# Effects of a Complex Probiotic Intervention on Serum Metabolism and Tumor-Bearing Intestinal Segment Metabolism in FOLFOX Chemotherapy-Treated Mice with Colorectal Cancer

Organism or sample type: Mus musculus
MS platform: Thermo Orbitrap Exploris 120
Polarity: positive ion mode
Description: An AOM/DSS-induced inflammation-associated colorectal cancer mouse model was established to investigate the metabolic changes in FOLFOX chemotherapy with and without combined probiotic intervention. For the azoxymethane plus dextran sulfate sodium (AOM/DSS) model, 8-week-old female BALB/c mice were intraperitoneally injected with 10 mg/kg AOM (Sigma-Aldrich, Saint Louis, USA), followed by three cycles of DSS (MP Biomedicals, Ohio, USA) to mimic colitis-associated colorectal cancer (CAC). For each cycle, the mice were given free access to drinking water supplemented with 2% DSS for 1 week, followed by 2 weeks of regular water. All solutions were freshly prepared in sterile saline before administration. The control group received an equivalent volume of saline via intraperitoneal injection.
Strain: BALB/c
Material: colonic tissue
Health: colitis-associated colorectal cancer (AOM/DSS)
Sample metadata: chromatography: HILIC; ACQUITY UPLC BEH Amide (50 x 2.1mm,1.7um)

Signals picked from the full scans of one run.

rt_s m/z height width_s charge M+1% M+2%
79 774.541 2.6e5 12 1 38 -
79 730.537 2.0e5 21 - - -
79 848.556 1.9e5 13 1 65 -
79 371.167 1.8e5 4 - - -
79 296.063 1.7e5 4 - - -
79 352.165 1.6e5 7 - - -
80 302.088 1.5e6 22 - - -
80 343.295 8.5e5 7 1 21 -
80 804.551 4.1e5 15 1 63 -
80 175.999 2.8e5 11 - - -
80 160.024 2.4e5 15 - - -
80 183.100 2.1e5 15 - - -
80 143.082 1.7e5 5 - - -
80 438.126 1.6e5 7 - - -
80 442.931 1.5e5 5 - - -
81 530.287 7.9e5 7 1 32 -
81 570.457 2.5e5 71 1 36 -
81 179.081 2.2e5 26 - - -
81 223.094 1.6e5 11 - - -
81 830.565 1.5e5 13 - - -
81 377.230 1.5e5 7 - - -
81 480.405 6.9e5 7 1 33 -
81 652.337 6.5e5 5 1 41 -
81 780.552 4.8e5 17 1 57 -
81 341.243 2.4e5 5 - - -
81 554.255 2.2e5 4 - - -
81 674.318 1.9e5 3 - - -
81 516.299 1.8e5 5 - - -
81 822.539 1.8e5 13 - - -
81 561.357 1.5e5 4 - - -
81 121.039 1.4e5 3 - - -
82 456.405 1.3e6 7 1 29 7
82 476.373 1.1e6 7 1 33 -
82 533.325 8.6e5 5 1 26 -
82 464.373 2.7e5 7 1 35 -
82 538.281 2.1e5 4 - - -
82 480.277 1.4e5 3 - - -
82 797.527 1.4e5 15 - - -
82 137.071 1.4e5 7 - - -
83 258.145 1.2e6 11 1 13 -
83 472.342 6.1e5 7 1 40 -
83 478.389 3.8e5 8 1 35 -
83 798.540 2.9e5 21 - - -
83 508.303 2.2e5 8 - - -
83 772.524 1.8e5 17 1 51 -
83 440.373 1.1e6 8 1 28 -
83 280.127 3.5e5 11 - - -
83 330.112 2.8e5 4 - - -
83 303.092 2.2e5 21 - - -
84 296.100 5.0e5 10 - - -
84 438.358 4.3e5 7 1 27 -
84 297.126 2.9e5 5 - - -
84 162.058 1.8e5 3 - - -
84 482.324 1.7e5 6 - - -
84 231.076 1.7e5 5 - - -
84 474.358 1.6e5 11 - - -
85 442.389 3.2e5 7 1 33 -
85 174.066 1.3e5 23 - - -
85 226.082 1.6e6 5 1 8 -
85 291.049 1.2e6 5 1 10 7
85 275.075 6.9e5 5 1 12 -
85 87.055 4.1e5 25 - - -
85 264.038 3.6e5 5 - - -
85 248.064 3.5e5 5 - - -
85 337.085 3.3e5 5 - - -
85 257.124 3.1e5 7 - - -
85 362.121 2.5e5 5 - - -
85 393.224 2.4e5 8 - - -
85 170.092 2.2e5 30 - - -
85 253.093 2.2e5 5 - - -
85 622.408 1.5e5 19 - - -
86 353.232 6.3e5 7 1 27 -
86 99.055 4.1e5 38 - - -
86 409.198 2.6e5 7 - - -
86 416.300 1.9e5 5 - - -
86 454.273 1.4e5 7 - - -
87 128.143 6.7e5 7 - - -
87 317.189 1.8e5 5 - - -
87 470.326 1.5e5 7 - - -
87 452.373 1.8e6 7 1 31 -
87 162.066 7.9e5 28 - - -
87 190.050 2.4e5 4 - - -
87 327.106 1.6e5 5 - - -
87 311.132 1.5e5 5 - - -
88 450.358 1.2e6 7 1 31 -
88 334.100 8.1e5 4 - - -
88 156.040 5.4e5 3 - - -
88 140.118 5.0e5 35 - - -
88 74.060 4.6e5 25 - - -
88 220.044 4.3e5 3 - - -
88 236.018 4.1e5 6 - - -
88 80.948 3.1e5 21 - - -
88 369.117 3.0e5 7 - - -
88 331.161 2.7e5 6 - - -
88 353.143 2.6e5 7 - - -
88 289.150 2.5e5 5 - - -
88 199.059 1.5e5 3 - - -
88 204.086 1.3e5 14 - - -
89 306.965 9.6e5 5 1 10 10
89 264.053 7.9e5 5 - - -
89 290.991 5.7e5 5 - - -
89 269.009 5.1e5 5 - - -
89 96.922 5.0e5 17 - - -
89 322.938 4.3e5 5 - - -
89 284.983 2.2e5 5 - - -
89 203.015 2.0e5 5 - - -
89 330.040 2.0e5 4 - - -
89 218.989 1.6e5 4 - - -
89 114.091 1.5e5 22 - - -
89 361.991 1.4e5 5 - - -
89 150.055 1.3e5 25 - - -
89 538.350 4.0e5 7 1 32 -
89 314.066 2.1e5 5 - - -
89 392.217 1.7e5 5 - - -
89 98.919 1.6e5 15 - - -
90 412.342 6.5e5 7 1 24 -
90 112.896 4.0e5 22 - - -
90 365.134 2.9e5 8 - - -
91 231.058 3.8e5 48 - - -
91 187.068 2.9e5 4 - - -
91 122.071 2.3e5 18 - - -
91 414.358 1.4e6 6 1 27 -
91 164.057 6.0e5 7 - - -
91 131.081 1.7e5 25 - - -
91 141.102 1.4e5 21 - - -
92 265.154 1.1e6 5 1 15 -
92 410.326 2.0e5 6 - - -
93 90.066 7.0e5 4 - - -
93 446.326 2.8e5 9 1 30 -
93 376.189 1.6e5 5 - - -
93 171.028 2.2e6 4 - - -
93 263.142 1.3e6 7 1 13 -
93 271.092 6.8e5 5 - - -
93 421.246 1.7e5 5 - - -
93 173.026 1.5e5 4 - - -
93 594.376 1.5e5 12 - - -
94 201.937 4.7e5 4 - - -
94 185.963 4.2e5 4 - - -
94 113.046 3.8e5 23 - - -
94 217.911 2.6e5 4 - - -
94 143.995 2.5e5 5 - - -
94 123.988 2.5e5 3 - - -
94 217.061 1.4e5 5 - - -
95 113.071 5.3e5 24 - - -
95 336.101 2.6e5 5 1 29 -
95 318.181 2.2e5 5 - - -
95 186.112 2.0e5 9 - - -
95 835.665 9.0e5 6 1 51 16
95 851.639 5.9e5 6 1 47 20
95 70.065 4.2e5 20 - - -
95 807.636 4.0e5 8 1 54 -
95 422.326 3.4e5 7 1 26 -
95 196.083 2.5e5 5 - - -
95 245.034 2.3e5 4 - - -
95 304.075 1.9e5 13 - - -
95 90.410 1.9e5 5 - - -
95 158.972 1.5e5 20 - - -
96 809.652 2.2e6 5 1 53 -
96 225.090 1.7e6 4 1 7 -
96 833.650 1.3e6 5 1 49 -
96 849.624 7.5e5 5 1 60 -
96 182.048 3.9e5 4 - - -
96 90.186 3.8e5 5 - - -
96 799.668 3.7e5 5 1 50 -
96 219.076 3.7e5 8 - - -
96 229.060 2.2e5 4 - - -
96 847.608 1.9e5 5 1 57 -
96 452.314 1.7e5 4 - - -
96 90.297 1.7e5 5 - - -
96 247.073 1.5e5 7 - - -
96 244.190 1.5e5 6 - - -
97 785.652 1.8e6 5 1 49 26
97 312.130 1.2e6 5 1 12 -
97 386.326 1.0e6 5 1 18 -
97 707.597 8.2e5 5 1 17 -
97 464.386 5.8e5 5 1 27 -
97 180.088 3.6e5 5 - - -
97 384.310 2.8e5 5 1 26 -
97 831.635 2.6e5 5 1 63 -
97 590.454 2.0e5 5 - - -
97 350.086 2.0e5 5 - - -
97 797.654 2.0e5 5 1 48 -
97 154.097 1.8e5 9 - - -
97 823.606 1.6e5 5 - - -
97 334.112 1.5e5 3 - - -
97 821.592 1.5e5 5 1 65 -
97 303.174 1.3e5 4 - - -
97 783.637 2.3e6 5 1 44 -
97 118.032 1.6e6 30 - - -
97 743.546 5.7e5 5 1 52 23
97 227.114 3.0e5 7 - - -
97 267.072 2.1e5 32 - - -
97 244.129 1.6e5 9 - - -
97 275.135 1.3e5 4 - - -
98 293.059 1.1e6 15 1 16 -
98 335.127 5.2e5 5 - - -
98 380.185 4.1e5 5 1 17 -
98 781.621 3.6e5 5 1 50 -
98 805.619 3.0e5 5 1 51 -
98 396.311 2.4e5 5 - - -
98 608.464 2.2e5 4 - - -
98 358.295 1.9e5 8 - - -
98 691.575 1.6e5 5 - - -
98 373.082 1.6e5 3 - - -
98 408.214 1.5e5 4 - - -
99 759.635 1.1e6 6 1 40 11
99 139.914 3.8e5 15 - - -
99 779.604 3.6e5 5 1 52 -
99 381.311 1.5e5 3 - - -
99 142.976 1.4e5 14 - - -
99 162.077 1.4e5 9 - - -
99 311.069 1.3e5 11 - - -
99 163.050 9.6e5 35 1 7 -
99 124.024 7.9e5 28 - - -
99 102.091 7.5e5 5 - - -
99 184.003 6.4e5 15 - - -
99 107.967 5.1e5 13 - - -
99 123.941 4.5e5 13 - - -
99 168.025 4.1e5 20 - - -
99 562.422 3.2e5 5 - - -
99 392.279 2.9e5 8 - - -
99 677.559 2.7e5 5 - - -
99 281.099 2.3e5 4 - - -
99 795.575 2.1e5 5 1 64 -
99 126.022 1.9e5 28 - - -
100 298.114 2.3e6 5 1 11 -
100 166.072 1.5e6 5 - - -
100 108.055 1.2e6 18 - - -
100 286.089 1.2e6 5 1 11 -
100 302.063 1.0e6 5 1 11 -
100 336.070 4.9e5 3 - - -
100 320.097 3.6e5 4 - - -
100 81.066 3.1e5 3 - - -
100 360.022 2.0e5 4 - - -
100 141.005 1.9e5 23 - - -
100 415.291 1.9e5 4 - - -
100 387.041 1.8e5 7 - - -
100 344.048 1.7e5 3 - - -
100 336.138 1.3e5 3 - - -
101 90.055 4.0e5 78 - - -
101 259.103 3.6e5 5 - - -
101 743.605 2.9e5 5 - - -
101 97.039 2.5e5 36 - - -
101 751.573 1.4e6 4 1 49 -
101 753.589 1.2e6 5 1 48 16
101 767.545 1.1e6 4 1 51 -
101 769.561 9.8e5 4 1 46 21
101 548.407 9.5e5 4 1 35 -
101 379.295 8.3e5 4 1 28 -
101 115.086 8.2e5 10 - - -
101 370.295 4.6e5 6 - - -
101 739.573 3.8e5 3 - - -
101 126.066 2.8e5 16 - - -
101 580.434 2.7e5 4 - - -
101 745.622 2.6e5 5 - - -
102 77.951 9.5e5 3 - - -
102 329.149 8.9e5 4 1 29 -
102 81.066 8.5e5 3 - - -
102 81.290 7.7e5 4 - - -
102 810.531 5.2e5 5 1 40 -
102 233.059 4.7e5 4 - - -
102 88.076 4.1e5 33 - - -
102 436.355 3.6e5 5 - - -
102 522.391 3.6e5 3 - - -
102 536.406 3.6e5 4 - - -
102 81.178 3.6e5 4 - - -
102 598.387 3.3e5 3 - - -
102 600.400 3.1e5 3 - - -
102 546.390 3.0e5 4 - - -
102 81.401 3.0e5 4 - - -
102 596.371 2.9e5 4 - - -
102 391.777 2.7e5 4 - - -
102 356.279 2.1e5 3 - - -
103 78.398 2.1e6 2 - - -
103 704.512 1.2e6 4 - - -
103 183.061 1.1e6 27 - - -
103 726.057 1.0e6 3 - - -
103 534.392 9.4e5 3 1 24 -
103 988.656 9.2e5 4 1 54 22
103 142.035 8.0e5 25 - - -
103 1076.841 7.5e5 3 2 93 -
103 82.393 7.5e5 4 - - -
103 1084.825 7.2e5 3 2 117 -
103 826.506 6.8e5 5 1 54 -
103 1004.627 5.5e5 4 - - -
103 1073.832 4.0e5 3 - - -
103 733.554 3.8e5 5 - - -
103 746.607 3.8e5 5 - - -
103 804.517 3.4e5 4 - - -
103 82.504 3.1e5 4 - - -
103 788.541 3.0e5 5 1 55 -
103 542.358 2.8e5 3 - - -
103 582.374 2.4e5 5 - - -
103 584.472 2.1e5 7 - - -
103 785.564 2.0e5 3 - - -
103 610.324 1.9e5 3 - - -
103 699.538 1.7e5 5 - - -
103 144.032 1.3e5 16 - - -
103 723.542 2.2e6 4 1 42 -
103 184.073 2.1e6 4 - - -
103 77.951 2.0e6 3 - - -
103 714.559 1.9e6 4 2 78 -
103 739.514 1.5e6 5 1 46 -
103 722.546 1.4e6 3 2 75 -
103 1065.847 1.3e6 3 2 143 -
103 80.618 9.7e5 4 - - -
103 78.063 8.1e5 4 - - -
103 383.789 6.4e5 3 2 38 -
103 158.012 6.2e5 23 - - -
103 761.628 5.6e5 4 1 56 -
103 704.681 5.3e5 4 - - -
103 532.375 5.2e5 4 1 25 -
103 716.061 4.4e5 3 - - -
103 80.729 4.2e5 4 - - -
103 721.540 3.9e5 3 - - -
103 781.548 3.8e5 4 - - -
103 175.895 3.8e5 4 - - -
103 734.042 3.4e5 4 - - -
103 713.554 3.2e5 3 2 81 -
103 78.510 3.0e5 3 - - -
103 842.478 2.8e5 4 - - -
103 152.056 2.8e5 5 - - -
103 371.264 2.5e5 5 2 70 -
103 222.055 2.5e5 10 - - -
103 801.542 2.4e5 4 - - -
103 594.351 1.9e5 3 - - -
103 176.146 1.8e5 3 - - -
103 608.390 1.8e5 5 - - -
103 137.107 1.7e5 15 - - -
103 703.103 1.7e5 3 - - -
103 628.498 1.6e5 7 - - -
104 205.060 9.4e5 12 - - -
104 530.358 8.1e5 3 1 32 -
104 76.618 6.3e5 4 - - -
104 518.360 5.5e5 4 1 33 -
104 727.514 4.9e5 4 1 46 -
104 200.996 4.3e5 29 - - -
104 368.279 2.6e5 7 - - -
104 76.730 2.4e5 3 - - -
104 152.070 2.1e5 9 - - -
104 185.059 1.8e5 13 - - -
105 87.044 1.2e6 4 - - -
105 590.320 1.1e6 4 1 40 -
105 606.294 9.4e5 3 1 34 -
105 167.048 8.9e5 26 - - -
105 711.542 8.6e5 3 1 43 -
105 199.999 6.3e5 28 - - -
105 634.480 4.6e5 3 - - -
105 394.197 2.9e5 3 - - -
105 551.388 2.7e5 3 - - -
105 687.542 2.7e5 5 - - -
105 154.168 2.5e5 3 - - -
105 75.172 2.1e5 3 - - -
105 199.180 1.5e5 31 - - -
105 528.341 2.0e6 3 1 34 -
105 148.042 1.4e6 5 - - -
105 697.523 7.7e5 3 1 51 -
105 516.342 6.5e5 4 - - -
105 713.498 5.8e5 3 1 47 -
105 75.061 5.6e5 4 - - -
105 344.279 5.5e5 3 - - -
105 673.528 4.9e5 4 1 44 -
105 328.103 4.7e5 4 - - -
105 201.087 4.6e5 6 - - -
105 184.133 3.3e5 29 - - -
105 602.393 2.9e5 3 - - -
105 193.145 1.8e5 34 - - -
106 584.312 8.6e5 3 - - -
106 562.327 8.0e5 3 - - -
106 514.327 6.7e5 3 1 30 -
106 630.448 5.6e5 4 - - -
106 166.051 5.3e5 27 - - -
106 310.146 3.5e5 7 - - -
106 148.075 3.4e5 4 - - -
106 526.328 3.3e5 3 - - -
106 418.316 3.2e5 4 - - -
106 147.091 3.0e5 5 - - -
106 924.558 3.0e5 3 - - -
106 620.462 2.5e5 3 - - -
106 536.371 2.2e5 3 - - -
106 632.467 2.2e5 4 - - -
106 171.091 1.5e5 33 - - -
107 560.310 1.8e6 3 1 31 -
107 528.307 1.2e6 4 1 24 39
107 199.001 9.6e5 31 - - -
107 510.294 5.7e5 3 - - -
107 628.432 5.6e5 3 - - -
107 309.090 4.2e5 6 - - -
107 1023.677 3.9e5 3 1 81 -
107 644.403 3.4e5 3 - - -
107 337.237 3.4e5 4 - - -
107 512.309 3.2e5 3 - - -
107 661.527 2.9e5 3 - - -
107 200.128 2.5e5 17 - - -
107 100.039 2.4e5 28 - - -
107 174.149 1.9e5 3 - - -
107 945.664 2.2e6 3 1 49 -
107 530.324 2.2e6 3 1 31 -
107 594.449 1.9e6 3 1 35 -
107 1001.690 1.2e6 3 - - -
